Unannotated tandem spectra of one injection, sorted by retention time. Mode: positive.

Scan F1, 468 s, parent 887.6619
mz,Int.
77.0669,34
115.1102,61
117.0945,32
173.1544,100
174.1562,28
175.1223,24
191.1593,46
219.1863,33
231.1953,45
233.1772,46
289.2347,29
347.1861,27
349.2411,28
423.3288,29
471.3863,45
573.3106,31
719.5064,27
887.6722,29

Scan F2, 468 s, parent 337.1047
mz,Int.
222.0082,20
295.1512,20
307.2612,17
334.0327,15
335.1620,10
337.1031,100

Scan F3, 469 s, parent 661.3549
mz,Int.
145.1270,6
177.0489,7
221.2255,6
238.9358,6
267.1539,6
347.2122,6
493.3638,6
497.3973,8
541.4095,24
542.4118,10
543.4045,8
552.2018,6
564.4078,6
581.4234,8
581.4600,9
643.4578,6
659.4118,7
661.3550,100

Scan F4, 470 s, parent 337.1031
mz,Int.
87.0493,7
111.1133,10
126.1258,9
329.1124,8
329.1955,12
335.1833,12
335.2072,12
337.1056,100

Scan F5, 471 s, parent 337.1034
mz,Int.
173.0625,15
335.2096,18
335.2497,10
335.2825,15
337.1057,100

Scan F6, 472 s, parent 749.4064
mz,Int.
111.0398,7
162.9959,7
185.0958,7
218.8682,9
269.1564,7
284.8152,7
309.1248,6
337.1010,9
392.4832,8
533.4349,6
629.4603,22
648.3828,7
649.4431,7
669.4537,6
670.6857,6
710.2584,7
733.8082,8
749.4063,100

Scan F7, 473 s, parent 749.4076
mz,Int.
115.9637,9
184.0459,6
221.1366,7
223.1400,6
235.1491,7
239.0896,6
345.2297,7
435.3093,7
586.4290,6
629.4595,7
630.4581,10
645.4646,6
648.4706,9
649.4849,8
710.4647,8
720.2866,8
747.4838,7
749.4063,100

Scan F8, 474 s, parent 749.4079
mz,Int.
235.0914,7
239.0900,7
283.2547,8
310.1271,8
327.1246,8
335.9977,13
359.2340,8
548.6375,12
629.4651,11
630.4312,8
630.4711,9
648.4585,9
648.4672,8
649.4857,8
650.4739,12
746.5189,8
747.3788,8
749.4100,100

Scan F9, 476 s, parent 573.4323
mz,Int.
115.1163,12
183.1073,14
221.1045,12
251.0956,12
267.1056,9
291.1725,11
314.0995,9
442.2265,8
444.7050,10
473.0666,12
481.0831,11
493.3957,8
513.9899,16
528.9467,8
533.8542,12
545.7637,10
555.3615,16
573.4348,100

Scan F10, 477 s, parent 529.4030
mz,Int.
169.8397,10
223.0602,12
225.0903,6
228.0910,8
288.0984,8
300.2956,6
303.1321,6
337.1086,10
380.0300,7
385.2109,7
397.0378,7
450.3882,8
478.8317,9
509.7410,5
511.1312,9
523.5831,12
526.4487,7
529.4083,100

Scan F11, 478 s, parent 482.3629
mz,Int.
101.0969,43
115.1121,47
117.0924,100
118.0923,34
133.0842,75
135.0985,36
173.1541,63
175.1294,42
232.2055,55
233.1816,43
243.1532,43
291.2147,72
301.2139,39
349.2579,40
365.2719,36
430.2760,35
463.3975,48
464.3957,47

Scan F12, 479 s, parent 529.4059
mz,Int.
113.0571,16
173.1515,9
203.1825,12
225.1139,20
250.9312,21
257.1396,10
267.0174,21
299.0473,8
315.3250,17
384.2379,8
397.2676,13
407.3171,10
508.5092,13
509.3943,8
521.2384,11
526.4528,8
527.1567,14
529.4042,100

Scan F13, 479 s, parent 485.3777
mz,Int.
81.0331,18
82.0344,7
101.0972,7
108.9366,7
115.1129,14
117.0912,22
117.1113,9
121.0648,7
162.9146,7
173.1504,29
175.1304,9
233.1807,7
249.2086,7
250.2188,7
387.2456,6
428.3078,7
429.2745,6
485.3805,100

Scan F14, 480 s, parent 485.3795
mz,Int.
80.9450,16
81.0298,31
115.0755,12
116.0839,12
117.0908,12
135.1007,14
173.1534,18
175.1336,13
176.1332,11
215.1161,21
231.1960,21
233.1760,13
300.0605,11
403.8077,9
427.2991,10
429.2822,16
445.3259,11
485.3805,100

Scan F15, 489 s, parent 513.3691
mz,Int.
81.0313,28
115.1127,68
116.1149,37
117.0915,100
118.0946,27
126.0700,24
135.1013,21
173.1525,74
174.1526,26
174.1832,24
175.1326,45
175.1596,23
233.1732,79
307.2513,27
349.2563,25
369.2563,28
427.3064,24
513.3708,59

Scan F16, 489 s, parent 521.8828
mz,Int.
81.0329,43
115.1121,71
117.0923,38
173.1531,100
174.1385,19
214.1537,42
231.1971,66
249.2198,22
281.2007,21
309.2338,21
311.2130,19
330.2407,19
365.2990,19
369.2529,22
375.1851,20
506.3342,19
518.5691,22
519.2701,21

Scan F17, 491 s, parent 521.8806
mz,Int.
81.0307,19
101.1013,19
115.1116,100
117.0914,25
172.9579,22
173.1203,43
173.1537,79
191.1653,23
193.1750,19
233.1717,28
249.2089,20
301.7156,28
307.2513,27
369.2681,22
429.2815,25
489.5193,24
520.3165,23
521.8810,19

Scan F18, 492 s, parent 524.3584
mz,Int.
81.0330,13
82.0328,8
97.0676,9
115.1111,14
116.1164,8
135.1058,9
173.1547,26
174.1597,8
185.1288,11
245.1390,8
267.1482,8
280.2634,9
307.2467,8
373.0476,8
477.2256,8
489.7314,8
522.6011,33
524.3589,100

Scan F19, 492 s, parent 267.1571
mz,Int.
192.1829,23
209.0699,8
241.0714,15
249.1463,22
251.1085,19
263.8384,6
265.1696,25
267.1590,100

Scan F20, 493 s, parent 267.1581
mz,Int.
97.0400,3
121.0649,17
172.0789,15
209.1818,11
233.1504,11
242.1420,15
243.0291,12
249.1428,10
267.1543,100

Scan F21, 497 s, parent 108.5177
mz,Int.
90.5223,29
94.9423,20
99.5115,100
100.5132,40

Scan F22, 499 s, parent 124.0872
mz,Int.
83.0640,12
124.0871,100

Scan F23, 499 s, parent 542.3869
mz,Int.
81.0310,49
101.1022,23
115.0764,28
115.1106,90
117.0916,36
173.1548,100
175.1325,62
175.1522,22
191.1629,20
231.1954,29
233.1740,68
255.1636,16
292.2186,19
347.2888,19
348.2783,15
425.3036,16
445.3036,14
503.3535,16

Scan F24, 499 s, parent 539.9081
mz,Int.
101.0971,17
115.1132,100
117.0919,52
173.1539,66
174.1673,24
175.1341,44
176.1271,25
185.1343,20
189.1494,26
231.1965,36
234.1789,22
243.1704,21
249.2087,25
291.1688,17
291.2170,30
298.7404,18
371.2354,25
429.2845,25

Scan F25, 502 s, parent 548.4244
mz,Int.
115.0778,15
115.1112,100
117.0921,27
173.1544,71
175.1346,21
214.1575,24
231.2015,33
233.1714,29
272.2037,16
273.1903,15
289.2467,16
301.2145,18
311.2330,17
427.3054,23
443.8401,19
448.7119,16
454.9430,16
542.3976,22

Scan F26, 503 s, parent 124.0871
mz,Int.
82.0254,10
124.0875,100

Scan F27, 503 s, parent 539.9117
mz,Int.
81.0323,35
82.0326,21
95.0104,29
101.1012,30
115.1123,100
115.1354,22
117.0907,48
157.1182,22
173.1208,21
173.1526,47
174.1582,31
175.1336,35
176.1412,21
185.1391,25
232.1964,21
233.1709,26
291.2112,25
407.3050,22

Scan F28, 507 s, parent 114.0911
mz,Int.
113.7318,33
114.0654,22
114.0906,100

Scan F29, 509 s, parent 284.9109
mz,Int.
140.0695,64
175.1151,38
185.8720,10
200.1908,34
202.8681,31
220.8586,53
236.8969,28
237.1453,36
238.8781,34
243.1383,38
251.9108,38
259.9294,43
261.9012,86
263.8871,24
272.7104,21
279.9077,100
283.1481,31

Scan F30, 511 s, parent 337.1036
mz,Int.
121.1088,14
209.8218,16
223.8878,14
226.2121,20
269.8727,14
276.8761,14
319.1846,16
335.1813,14
337.1049,100

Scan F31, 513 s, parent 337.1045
mz,Int.
200.1337,4
334.9066,13
335.1290,14
335.1801,17
335.2785,6
337.1042,100

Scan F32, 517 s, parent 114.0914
mz,Int.
114.0916,100

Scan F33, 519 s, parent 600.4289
mz,Int.
97.0655,10
101.0976,14
115.0764,14
115.1117,29
117.0923,51
159.1389,28
173.1540,100
175.1326,43
231.1952,19
233.1749,15
283.2640,11
314.2053,12
347.2870,11
405.3196,10
429.2800,11
445.3066,17
485.3497,14
563.3663,13

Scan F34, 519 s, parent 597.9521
mz,Int.
81.0317,19
101.0966,13
115.1115,71
117.0923,66
173.1546,100
175.1324,15
192.1605,14
231.1980,19
232.1981,20
233.1774,27
249.2065,11
289.2479,14
301.2108,16
311.1838,12
349.2642,12
369.2632,17
523.4190,13
543.3963,12

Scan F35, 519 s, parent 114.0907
mz,Int.
88.7821,5
114.0926,100

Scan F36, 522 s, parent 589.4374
mz,Int.
101.1013,23
115.0769,22
115.1154,64
117.0938,75
159.1343,20
173.1489,22
174.1543,19
175.1317,100
231.1540,25
233.1740,37
234.1809,20
291.2121,30
349.2541,32
349.3052,20
367.2618,18
407.3105,19
474.2801,20
587.5462,17

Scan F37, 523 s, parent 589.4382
mz,Int.
115.0709,29
117.0906,100
161.0238,36
171.0979,27
173.1507,68
175.1332,60
191.1292,28
231.1718,27
233.1766,32
284.2642,32
291.2159,33
292.2230,34
362.1877,29
389.2546,31
407.2902,31
483.3388,27
532.7128,27
587.5370,45

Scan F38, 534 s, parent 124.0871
mz,Int.
95.1134,5
124.0876,100

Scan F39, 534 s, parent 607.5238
mz,Int.
87.0442,8
115.1142,8
116.1163,9
117.0901,9
133.0878,8
173.1553,10
175.1311,17
231.1934,9
233.1141,8
244.1824,13
249.1964,9
271.1600,7
285.0173,11
331.2185,14
365.1429,7
380.2475,8
605.4382,10
607.5275,100

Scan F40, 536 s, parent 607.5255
mz,Int.
99.0872,9
100.0888,8
101.0834,10
115.0716,8
115.1095,10
117.0913,16
118.0948,9
158.0936,10
175.1229,10
203.0978,12
309.2796,9
349.2564,11
480.3501,8
488.3310,10
505.3315,10
597.9697,11
601.9257,9
607.5298,100

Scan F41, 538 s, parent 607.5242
mz,Int.
115.0737,18
173.1232,17
173.1560,24
179.0370,14
233.1767,23
264.1815,16
267.1092,15
291.2137,16
293.2426,15
301.1214,16
349.2624,19
354.2435,16
446.9720,15
487.3326,15
505.3396,20
553.3553,18
561.3526,17
607.5292,100

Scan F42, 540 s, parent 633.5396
mz,Int.
99.0812,11
101.0691,10
101.1011,11
117.0911,10
233.1744,10
251.1834,16
390.2608,12
409.2424,11
506.3375,11
525.8492,16
526.3563,11
563.3666,15
590.0708,11
622.4006,12
623.4096,10
623.4444,12
624.7777,10
633.5421,100

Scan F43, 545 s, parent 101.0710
mz,Int.
100.0746,26
101.0698,100

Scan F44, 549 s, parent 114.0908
mz,Int.
113.0657,21
113.1080,21
114.0568,15
114.0914,100

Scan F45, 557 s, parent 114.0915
mz,Int.
100.6771,25
114.0929,100

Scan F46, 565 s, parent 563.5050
mz,Int.
116.1222,89
203.0598,69
230.1972,67
255.0927,86
256.2645,100
282.2770,86
299.9838,83
309.3374,61
310.2733,56
310.3084,89
337.0413,89
345.1696,72
365.3277,75
393.1569,61
560.3118,81
560.5380,61
561.4720,61
561.5154,67

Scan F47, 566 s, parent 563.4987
mz,Int.
146.0446,16
183.2144,25
225.1193,18
231.1954,11
245.1440,12
248.0680,14
299.2979,9
326.8715,9
327.3361,12
331.3296,13
337.0744,11
337.1058,22
399.1701,11
493.0796,14
560.5242,16
561.3892,14
561.9348,12
563.4993,100

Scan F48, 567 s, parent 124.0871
mz,Int.
84.0580,1
124.0874,100

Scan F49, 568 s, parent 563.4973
mz,Int.
249.0957,8
263.2432,9
281.2909,7
309.1707,14
310.3098,7
311.3069,7
337.1043,13
338.1991,7
344.7606,13
355.1506,17
359.0758,8
396.3081,9
396.9070,12
423.1924,11
525.0469,7
561.3329,8
561.4268,11
563.5018,100

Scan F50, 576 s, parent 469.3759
mz,Int.
115.1096,100
135.0520,24
158.9254,16
173.1486,49
266.1780,51
267.8963,57
286.9462,51
287.1823,57
437.9138,57
451.4569,65
453.3079,54

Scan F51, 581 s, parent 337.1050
mz,Int.
179.1161,10
220.2162,7
222.0760,9
248.2250,10
268.1569,9
299.1982,6
321.2897,8
335.1797,10
335.2234,18
337.1048,100

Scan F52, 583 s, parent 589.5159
mz,Int.
117.0923,32
244.8481,13
277.1471,15
281.8882,20
313.1957,11
351.2647,11
365.1304,13
372.3157,17
427.2732,13
441.8483,15
457.2469,13
465.2190,9
473.9795,21
525.4333,12
563.0265,17
569.1102,13
587.5382,14
589.5189,100

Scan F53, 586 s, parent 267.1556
mz,Int.
163.0724,18
198.9752,18
220.1431,12
224.8633,19
249.1524,19
249.2027,13
265.1402,17
267.1532,100

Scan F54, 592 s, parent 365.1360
mz,Int.
107.0720,15
206.8955,14
269.7779,11
298.8617,17
309.1427,10
319.1989,10
321.0660,7
347.1758,11
351.2284,11
363.2123,10
365.1373,100

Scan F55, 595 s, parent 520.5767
mz,Int.
115.1035,8
132.0834,11
162.9987,10
216.9180,10
218.9186,8
226.9487,8
233.1841,8
270.3129,13
286.9875,9
297.3351,20
351.1911,10
353.1054,9
393.2693,10
451.2425,8
485.3733,11
495.8316,8
518.5531,11
520.5818,100

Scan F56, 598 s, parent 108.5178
mz,Int.
89.0018,64
98.0131,82
98.9636,100
99.9533,33
100.0170,67
100.8832,27

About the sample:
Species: Homo sapiens
Acquired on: maXis
Material: skin swab, lower back
Method: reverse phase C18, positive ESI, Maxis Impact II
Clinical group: healthy
Time: Week 9
Title: Lululemon clothes study
